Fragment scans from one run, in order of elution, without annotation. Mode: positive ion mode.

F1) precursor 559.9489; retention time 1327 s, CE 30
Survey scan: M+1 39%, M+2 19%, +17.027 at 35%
88.112 (41) 132.203 (28) 200.040 (29) 543.906 (100)

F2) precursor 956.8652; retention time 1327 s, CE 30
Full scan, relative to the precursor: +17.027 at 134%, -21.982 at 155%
102.312 (87) 122.645 (88) 128.500 (78) 418.866 (87) 515.970 (100) 648.506 (80)

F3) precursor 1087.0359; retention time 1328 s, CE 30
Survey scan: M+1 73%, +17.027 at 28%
193.827 (85) 362.677 (90) 618.708 (100) 873.175 (98)

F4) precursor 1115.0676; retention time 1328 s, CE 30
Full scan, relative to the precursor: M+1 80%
185.595 (70) 199.554 (100) 283.824 (70) 759.808 (81) 1080.129 (83)

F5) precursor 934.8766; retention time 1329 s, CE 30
317.769 (93) 496.572 (93) 509.684 (94) 846.916 (100)

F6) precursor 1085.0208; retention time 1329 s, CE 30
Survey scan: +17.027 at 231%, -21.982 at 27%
118.777 (87) 149.563 (100) 270.062 (98) 392.004 (83)

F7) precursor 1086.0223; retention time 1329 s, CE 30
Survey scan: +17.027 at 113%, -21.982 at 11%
116.125 (80) 131.097 (81) 164.067 (75) 169.133 (74) 184.129 (73) 195.073 (78) 197.079 (80) 199.007 (76) 239.805 (76) 276.806 (75) 296.683 (77) 381.739 (83) 384.351 (77) 389.770 (85) 412.769 (78) 457.239 (79) 486.904 (96) 487.435 (96) 499.751 (85) 603.018 (86) 688.271 (79) 699.290 (100) 725.137 (76) 733.584 (82) 762.303 (90) 879.620 (83) 886.834 (83) 1059.402 (80)

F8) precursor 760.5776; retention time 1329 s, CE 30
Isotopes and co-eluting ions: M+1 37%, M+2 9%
89.059 (94) 133.086 (100) 174.977 (39) 184.074 (61) 219.933 (45) 243.191 (36) 278.998 (38) 541.562 (40)

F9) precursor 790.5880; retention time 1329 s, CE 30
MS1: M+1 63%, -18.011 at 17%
89.060 (77) 133.086 (94) 163.938 (36) 184.074 (100)

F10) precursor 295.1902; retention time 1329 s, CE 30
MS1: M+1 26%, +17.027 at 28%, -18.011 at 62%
61.183 (93) 92.339 (100) 128.128 (87) 169.661 (96)

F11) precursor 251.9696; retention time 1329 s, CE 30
69.900 (27) 74.954 (27) 88.112 (35) 102.127 (100) 130.035 (25)

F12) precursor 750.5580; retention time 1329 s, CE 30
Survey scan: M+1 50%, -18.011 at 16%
88.112 (100) 110.664 (3) 297.613 (2) 339.165 (2) 371.568 (2)

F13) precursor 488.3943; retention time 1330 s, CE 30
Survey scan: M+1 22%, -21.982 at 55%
59.663 (87) 75.407 (98) 79.187 (88) 102.128 (100) 108.319 (97) 121.947 (91) 256.434 (93) 260.691 (100)

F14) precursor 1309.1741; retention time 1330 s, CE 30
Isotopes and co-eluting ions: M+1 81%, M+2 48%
152.904 (89) 186.821 (100) 540.128 (81) 678.229 (89) 864.658 (88)

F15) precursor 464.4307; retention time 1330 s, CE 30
74.096 (100) 85.090 (5) 88.112 (13) 303.195 (5)

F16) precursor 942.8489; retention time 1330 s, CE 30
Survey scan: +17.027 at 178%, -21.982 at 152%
114.337 (94) 138.014 (80) 373.704 (93) 777.101 (100)

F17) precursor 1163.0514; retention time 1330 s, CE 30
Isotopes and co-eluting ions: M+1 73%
276.978 (92) 282.185 (83) 311.077 (88) 575.709 (100) 867.655 (91)

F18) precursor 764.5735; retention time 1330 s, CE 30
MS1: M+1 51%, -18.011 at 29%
86.014 (3) 87.762 (3) 102.127 (100) 206.724 (3)

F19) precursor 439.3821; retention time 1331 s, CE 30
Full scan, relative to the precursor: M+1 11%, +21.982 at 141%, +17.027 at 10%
52.438 (58) 54.045 (56) 62.353 (69) 94.253 (57) 100.836 (65) 105.234 (61) 133.086 (100) 434.707 (55)

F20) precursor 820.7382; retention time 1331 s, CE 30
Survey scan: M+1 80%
103.289 (72) 110.657 (52) 118.884 (56) 184.074 (100) 191.022 (72)

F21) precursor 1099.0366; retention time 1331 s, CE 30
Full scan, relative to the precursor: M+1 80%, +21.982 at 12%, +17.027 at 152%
188.299 (92) 210.738 (88) 217.068 (100)

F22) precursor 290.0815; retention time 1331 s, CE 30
101.029 (28) 169.966 (35) 187.977 (100) 205.987 (57)

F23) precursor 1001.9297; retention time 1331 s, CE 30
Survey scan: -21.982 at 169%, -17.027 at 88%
110.933 (73) 112.723 (84) 127.417 (81) 142.151 (100)

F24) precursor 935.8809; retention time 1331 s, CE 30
122.800 (78) 409.379 (85) 418.518 (100) 454.356 (77)

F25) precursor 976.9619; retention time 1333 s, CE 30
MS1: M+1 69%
111.060 (77) 130.140 (72) 155.019 (74) 173.860 (76) 191.025 (73) 211.069 (82) 218.159 (82) 239.950 (74) 282.719 (78) 292.363 (89) 313.923 (74) 325.666 (73) 337.990 (81) 347.986 (86) 353.772 (91) 410.254 (72) 430.481 (79) 476.425 (73) 508.747 (77) 520.260 (89) 520.439 (74) 577.933 (81) 607.127 (84) 682.745 (100) 729.435 (87) 745.420 (90) 916.737 (78) 967.462 (83)

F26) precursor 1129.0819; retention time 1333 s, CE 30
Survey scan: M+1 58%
536.774 (100) 684.339 (79)

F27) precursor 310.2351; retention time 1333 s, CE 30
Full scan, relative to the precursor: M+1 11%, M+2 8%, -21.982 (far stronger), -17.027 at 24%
69.816 (100) 75.716 (90) 222.628 (80) 235.128 (98) 308.053 (94) 310.239 (89)

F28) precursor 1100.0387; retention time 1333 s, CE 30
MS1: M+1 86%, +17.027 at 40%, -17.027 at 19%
143.635 (82) 145.990 (98) 158.231 (91) 208.557 (100) 252.429 (87) 286.774 (94) 336.980 (91)

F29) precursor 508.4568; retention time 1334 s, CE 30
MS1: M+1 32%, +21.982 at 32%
63.118 (31) 63.461 (27) 71.553 (28) 88.112 (100) 95.871 (35) 177.862 (32) 184.445 (28)

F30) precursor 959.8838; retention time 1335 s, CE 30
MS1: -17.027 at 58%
116.725 (79) 121.974 (100) 277.466 (72)

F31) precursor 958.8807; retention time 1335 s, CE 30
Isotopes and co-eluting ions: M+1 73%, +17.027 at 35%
104.131 (81) 145.167 (82) 310.793 (78) 414.860 (100) 534.737 (92)

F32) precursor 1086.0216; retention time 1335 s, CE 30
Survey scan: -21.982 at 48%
287.108 (100) 476.377 (98)

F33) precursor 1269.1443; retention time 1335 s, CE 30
139.715 (74) 182.559 (82) 252.760 (100) 322.090 (80)

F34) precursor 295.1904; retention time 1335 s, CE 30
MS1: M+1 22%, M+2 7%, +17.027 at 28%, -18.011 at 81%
82.006 (79) 144.165 (77) 263.040 (78) 290.106 (100)

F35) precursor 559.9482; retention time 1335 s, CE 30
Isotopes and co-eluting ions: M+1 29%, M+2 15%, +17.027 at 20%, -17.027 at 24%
61.734 (81) 69.700 (71) 70.949 (92) 83.888 (85) 97.691 (81) 163.778 (94) 247.396 (92) 543.906 (100)

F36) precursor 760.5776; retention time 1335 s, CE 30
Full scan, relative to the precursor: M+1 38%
89.059 (100) 107.004 (42) 133.086 (98) 151.834 (37) 184.073 (49)

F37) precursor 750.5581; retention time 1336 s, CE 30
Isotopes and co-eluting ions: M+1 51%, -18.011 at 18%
88.112 (100) 310.103 (2) 327.186 (3) 421.163 (2) 430.850 (3)

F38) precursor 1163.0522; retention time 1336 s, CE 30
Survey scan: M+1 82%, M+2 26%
126.808 (98) 196.435 (94) 326.798 (100)

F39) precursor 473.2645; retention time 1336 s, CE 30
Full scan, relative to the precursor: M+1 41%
59.060 (100) 88.112 (35) 197.216 (28) 342.108 (29)

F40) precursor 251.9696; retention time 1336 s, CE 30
50.492 (22) 54.614 (23) 56.465 (23) 61.179 (22) 69.847 (21) 89.287 (20) 95.270 (21) 102.127 (100) 126.590 (28) 214.886 (21)

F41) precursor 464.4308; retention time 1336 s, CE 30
60.191 (5) 74.096 (100) 88.112 (16) 110.837 (5) 308.512 (6) 355.289 (6)

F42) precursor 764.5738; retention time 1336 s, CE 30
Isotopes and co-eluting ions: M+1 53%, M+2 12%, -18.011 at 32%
102.128 (100) 103.131 (1)

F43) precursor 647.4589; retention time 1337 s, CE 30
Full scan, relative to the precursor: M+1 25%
87.305 (15) 102.981 (14) 121.824 (15) 129.739 (14) 271.401 (16) 441.299 (20) 647.456 (100)

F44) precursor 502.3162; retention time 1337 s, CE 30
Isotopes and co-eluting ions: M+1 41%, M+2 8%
88.112 (100) 102.128 (37) 263.178 (25) 282.162 (29)

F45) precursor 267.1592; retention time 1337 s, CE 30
68.018 (91) 78.132 (100) 78.953 (80) 80.195 (78) 99.495 (82) 126.929 (89)

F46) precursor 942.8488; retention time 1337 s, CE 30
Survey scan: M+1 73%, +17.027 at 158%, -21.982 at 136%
348.323 (100) 805.554 (90)

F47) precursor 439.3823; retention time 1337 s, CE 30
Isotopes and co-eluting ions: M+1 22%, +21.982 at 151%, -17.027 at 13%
68.698 (79) 87.526 (68) 89.060 (100) 154.568 (77) 164.293 (76)

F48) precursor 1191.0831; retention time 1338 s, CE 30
136.232 (92) 230.318 (100)

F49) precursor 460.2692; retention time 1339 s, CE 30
119.085 (46) 159.065 (100) 188.870 (23) 383.315 (70)

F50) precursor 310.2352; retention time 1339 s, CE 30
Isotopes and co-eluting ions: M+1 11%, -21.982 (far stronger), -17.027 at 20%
50.586 (67) 59.111 (57) 65.338 (66) 70.290 (54) 87.886 (54) 88.429 (59) 126.990 (51) 193.441 (74) 310.237 (100)

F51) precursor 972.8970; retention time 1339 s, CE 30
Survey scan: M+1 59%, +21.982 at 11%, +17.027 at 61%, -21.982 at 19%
108.344 (100) 277.499 (94)

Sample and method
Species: Caenorhabditis elegans
Acquired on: Thermo Orbitrap ID-X Tribrid
Run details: method: positive mode lipidomics, C18; material: whole worms (day 1 adults); genotype: wild type; time: day 1 adult; medium: NGM plates with OP50, 51 mM NaCl; chromatography: Reversed phase; Thermo Accucore Vanquish C18+ UHPLC (100 x 2.1mm, 1.5um)
Dataset: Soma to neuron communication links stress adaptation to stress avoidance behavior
